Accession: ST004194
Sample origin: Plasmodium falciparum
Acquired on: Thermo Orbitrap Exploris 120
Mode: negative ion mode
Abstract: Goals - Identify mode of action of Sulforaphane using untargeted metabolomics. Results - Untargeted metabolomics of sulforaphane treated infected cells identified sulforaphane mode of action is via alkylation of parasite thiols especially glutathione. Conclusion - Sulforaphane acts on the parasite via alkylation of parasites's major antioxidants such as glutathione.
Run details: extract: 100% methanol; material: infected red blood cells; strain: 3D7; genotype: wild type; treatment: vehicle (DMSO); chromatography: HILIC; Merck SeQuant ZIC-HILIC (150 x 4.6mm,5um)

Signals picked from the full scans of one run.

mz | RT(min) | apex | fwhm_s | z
584.357 | 6.18 | 9.3e5 | 5 | 1
227.092 | 6.18 | 8.8e5 | 5 | -
713.474 | 6.18 | 8.4e5 | 26 | 1
494.335 | 6.18 | 8.3e5 | 4 | 1
677.497 | 6.19 | 1.1e8 | 4 | 1
225.161 | 6.19 | 9.8e7 | 4 | 1
385.234 | 6.19 | 6.7e7 | 5 | 1
739.498 | 6.19 | 6.2e7 | 4 | 1
181.992 | 6.19 | 3.6e7 | 4 | 1
178.067 | 6.19 | 3.0e7 | 4 | -
185.075 | 6.19 | 2.4e7 | 4 | 2
75.009 | 6.19 | 1.3e7 | 4 | -
192.083 | 6.19 | 1.2e7 | 5 | 2
237.124 | 6.19 | 9.3e6 | 5 | 1
391.285 | 6.19 | 7.8e6 | 4 | 1
611.403 | 6.19 | 5.8e6 | 5 | 1
75.278 | 6.19 | 5.1e6 | 4 | -
615.239 | 6.19 | 4.6e6 | 4 | 1
517.319 | 6.19 | 4.3e6 | 4 | -
357.141 | 6.19 | 4.2e6 | 4 | 1
527.345 | 6.19 | 3.7e6 | 4 | 1
599.321 | 6.19 | 3.4e6 | 4 | 1
115.076 | 6.19 | 3.4e6 | 4 | -
753.514 | 6.19 | 3.1e6 | 4 | 1
82.167 | 6.19 | 3.0e6 | 4 | -
524.327 | 6.19 | 2.5e6 | 4 | 1
242.176 | 6.19 | 2.3e6 | 4 | -
313.120 | 6.19 | 2.2e6 | 3 | -
179.065 | 6.19 | 2.1e6 | 4 | -
101.061 | 6.19 | 2.0e6 | 4 | -
75.390 | 6.19 | 1.9e6 | 4 | -
531.335 | 6.19 | 1.5e6 | 3 | -
186.073 | 6.19 | 1.4e6 | 4 | -
860.497 | 6.19 | 1.4e6 | 4 | -
556.325 | 6.19 | 1.4e6 | 4 | -
452.279 | 6.19 | 1.2e6 | 4 | -
159.066 | 6.19 | 1.2e6 | 3 | -
82.279 | 6.19 | 1.2e6 | 4 | -
597.305 | 6.19 | 1.1e6 | 4 | -
110.025 | 6.19 | 1.1e6 | 5 | -
171.066 | 6.19 | 1.1e6 | 5 | -
193.080 | 6.19 | 1.1e6 | 4 | -
173.082 | 6.19 | 9.7e5 | 3 | -
164.900 | 6.19 | 9.4e5 | 5 | -
187.061 | 6.19 | 9.3e5 | 4 | -
903.666 | 6.19 | 9.3e5 | 3 | 1
478.294 | 6.19 | 9.2e5 | 4 | -
214.145 | 6.19 | 8.5e5 | 3 | -
187.098 | 6.19 | 8.2e5 | 4 | -
275.186 | 6.19 | 7.6e5 | 4 | -
154.087 | 6.19 | 7.6e5 | 5 | -
571.289 | 6.19 | 7.3e5 | 3 | -
418.251 | 6.19 | 7.2e5 | 3 | -
353.049 | 6.21 | 2.3e7 | 4 | 1
474.236 | 6.21 | 9.3e6 | 4 | 1
805.386 | 6.21 | 8.9e6 | 4 | 1
121.030 | 6.21 | 5.1e6 | 4 | -
522.284 | 6.21 | 3.3e6 | 4 | 1
524.300 | 6.21 | 2.8e6 | 4 | 1
1031.553 | 6.21 | 1.4e6 | 3 | 1
201.124 | 6.21 | 1.1e6 | 4 | -
298.190 | 6.21 | 9.1e5 | 3 | -
667.925 | 6.21 | 9.1e5 | 4 | -
411.274 | 6.21 | 7.4e5 | 3 | -
528.268 | 6.22 | 1.2e7 | 4 | 1
138.056 | 6.22 | 3.7e6 | 5 | 1
577.328 | 6.22 | 2.1e6 | 5 | 1
597.387 | 6.22 | 1.8e6 | 4 | 1
514.324 | 6.24 | 6.8e6 | 101 | 1
297.066 | 6.24 | 1.0e6 | 5 | -
75.009 | 6.28 | 1.1e7 | 4 | 1
75.009 | 6.31 | 1.1e7 | 9 | 1
75.009 | 6.41 | 7.7e6 | 5 | -
91.022 | 6.44 | 1.3e6 | 17 | -
308.125 | 6.51 | 9.8e5 | 20 | 1
94.981 | 6.54 | 1.0e6 | 24 | -
217.119 | 6.62 | 7.8e5 | 32 | -
91.022 | 6.71 | 1.3e6 | 5 | -
91.022 | 6.94 | 1.3e6 | 7 | -
200.002 | 7.00 | 8.9e5 | 7 | -
91.022 | 7.09 | 1.4e6 | 40 | -
652.339 | 7.09 | 9.0e5 | 16 | -
94.981 | 7.18 | 1.1e6 | 7 | -
166.054 | 7.21 | 1.7e6 | 79 | -
94.981 | 7.23 | 1.3e6 | 6 | -
371.219 | 7.30 | 3.5e6 | 26 | 1
94.981 | 7.39 | 1.2e6 | 8 | -
563.312 | 7.44 | 1.3e6 | 15 | 1
609.318 | 7.49 | 8.2e5 | 46 | 1
89.024 | 7.68 | 1.6e6 | 29 | -
76.604 | 7.71 | 7.6e5 | 24 | -
415.183 | 7.74 | 2.5e6 | 17 | 1
94.981 | 7.74 | 1.3e6 | 7 | -
237.091 | 7.76 | 5.0e7 | 18 | -
128.035 | 7.76 | 8.7e5 | 11 | -
89.024 | 7.79 | 8.5e6 | 5 | -
653.282 | 7.79 | 3.0e6 | 17 | 1
164.072 | 7.79 | 1.3e6 | 5 | -
689.428 | 7.81 | 1.8e7 | 74 | 1
915.596 | 7.81 | 2.9e6 | 47 | 1
76.604 | 7.81 | 8.7e5 | 16 | -
89.024 | 7.84 | 1.5e7 | 4 | -
623.333 | 7.84 | 7.7e5 | 79 | -
89.024 | 7.87 | 2.6e7 | 4 | -
128.035 | 7.90 | 1.3e6 | 8 | -
89.024 | 7.91 | 3.0e7 | 4 | -
187.042 | 7.91 | 8.1e5 | 5 | -
94.981 | 7.93 | 1.1e6 | 16 | -
89.024 | 7.96 | 3.5e7 | 4 | 1
128.035 | 7.96 | 1.7e6 | 4 | -
89.024 | 7.97 | 3.7e7 | 5 | 1
497.172 | 7.99 | 9.4e5 | 45 | 1
535.290 | 8.00 | 3.1e6 | 16 | 1
135.031 | 8.00 | 2.0e6 | 12 | 1
187.042 | 8.00 | 9.7e5 | 8 | 1
89.024 | 8.02 | 3.6e7 | 11 | -
128.035 | 8.02 | 2.8e6 | 4 | -
82.954 | 8.03 | 8.8e5 | 17 | -
537.287 | 8.05 | 1.1e6 | 15 | -
485.192 | 8.06 | 1.1e6 | 16 | 1
91.022 | 8.06 | 1.1e6 | 21 | -
128.035 | 8.15 | 6.3e6 | 11 | 1
237.081 | 8.18 | 7.6e5 | 13 | -
237.083 | 8.20 | 1.6e6 | 11 | -
238.089 | 8.23 | 1.0e6 | 25 | -
475.190 | 8.24 | 3.8e7 | 30 | 1
713.289 | 8.24 | 1.6e6 | 34 | 1
951.388 | 8.24 | 1.2e6 | 33 | 1
237.091 | 8.26 | 2.5e8 | 25 | 1
237.099 | 8.29 | 1.9e6 | 23 | -
237.098 | 8.29 | 1.9e6 | 17 | -
130.087 | 8.31 | 4.7e6 | 14 | 1
239.095 | 8.31 | 1.6e6 | 22 | 1
237.084 | 8.32 | 2.0e6 | 14 | -
237.085 | 8.34 | 1.6e6 | 4 | -
477.196 | 8.34 | 7.5e5 | 28 | -
237.101 | 8.38 | 1.2e6 | 21 | -
76.604 | 8.40 | 8.4e5 | 26 | -
259.130 | 8.41 | 7.7e5 | 16 | 1
94.981 | 8.43 | 1.2e6 | 20 | -
155.010 | 8.44 | 8.5e5 | 8 | -
89.024 | 8.47 | 3.7e6 | 5 | -
76.604 | 8.49 | 8.5e5 | 5 | -
497.229 | 8.49 | 8.0e5 | 16 | -
146.046 | 8.52 | 1.9e6 | 6 | -
94.981 | 8.53 | 1.5e6 | 8 | -
497.172 | 8.53 | 1.2e6 | 10 | -
620.272 | 8.55 | 2.3e6 | 10 | 1
448.179 | 8.55 | 1.6e6 | 16 | 1
146.046 | 8.61 | 2.0e6 | 8 | 1
382.173 | 8.64 | 4.3e6 | 14 | 1
130.087 | 8.67 | 4.4e6 | 11 | -
489.303 | 8.72 | 1.0e6 | 25 | 1
729.521 | 8.76 | 3.4e6 | 26 | -
743.537 | 8.76 | 2.3e6 | 26 | 1
757.552 | 8.79 | 8.8e5 | 26 | 1
487.306 | 8.81 | 3.2e6 | 25 | 1
166.054 | 8.81 | 1.9e6 | 102 | -
91.022 | 8.81 | 1.5e6 | 48 | 1
171.066 | 8.81 | 1.3e6 | 17 | -
94.981 | 8.82 | 1.7e6 | 26 | -
730.524 | 8.82 | 1.5e6 | 25 | 1
569.265 | 8.82 | 1.1e6 | 18 | 1
185.093 | 8.93 | 1.8e6 | 16 | 1
116.929 | 8.95 | 9.0e5 | 4 | -
332.146 | 8.99 | 1.5e6 | 18 | -
740.493 | 9.10 | 4.7e6 | 26 | 1
203.082 | 9.10 | 1.4e6 | 18 | 1
215.104 | 9.10 | 1.3e6 | 20 | 1
91.022 | 9.17 | 1.3e6 | 12 | 1
514.324 | 9.22 | 3.1e7 | 30 | 1
89.024 | 9.30 | 2.2e6 | 84 | -
488.309 | 9.56 | 9.5e5 | 48 | 1
744.539 | 9.56 | 8.6e5 | 53 | -
116.072 | 9.57 | 3.2e6 | 6 | -
513.329 | 9.59 | 1.9e6 | 66 | -
451.329 | 9.60 | 6.0e6 | 99 | 1
94.981 | 9.60 | 1.9e6 | 33 | -
677.497 | 9.60 | 1.9e6 | 106 | -
489.303 | 9.60 | 1.2e6 | 48 | 1
757.552 | 9.60 | 7.9e5 | 52 | -
116.072 | 9.63 | 3.5e6 | 11 | 1
569.265 | 9.66 | 3.4e6 | 5 | 1
116.929 | 9.66 | 1.2e6 | 4 | -
487.306 | 9.69 | 3.6e6 | 48 | -
290.088 | 9.69 | 1.1e6 | 17 | -
729.521 | 9.72 | 3.1e6 | 53 | 1
743.537 | 9.72 | 2.0e6 | 53 | -
91.022 | 9.72 | 1.3e6 | 29 | 1
177.040 | 9.74 | 3.1e6 | 20 | 1
629.377 | 9.74 | 1.1e6 | 22 | 1
114.056 | 9.79 | 1.3e6 | 14 | 1
245.043 | 9.83 | 1.5e6 | 16 | 1
305.045 | 9.86 | 9.8e5 | 37 | 1
116.929 | 9.89 | 1.2e6 | 4 | -
287.052 | 9.91 | 1.2e6 | 16 | 1
383.114 | 10.00 | 9.9e5 | 15 | 1
325.115 | 10.03 | 1.0e6 | 13 | 1
91.022 | 10.04 | 1.5e6 | 28 | -
135.030 | 10.10 | 2.7e6 | 18 | -
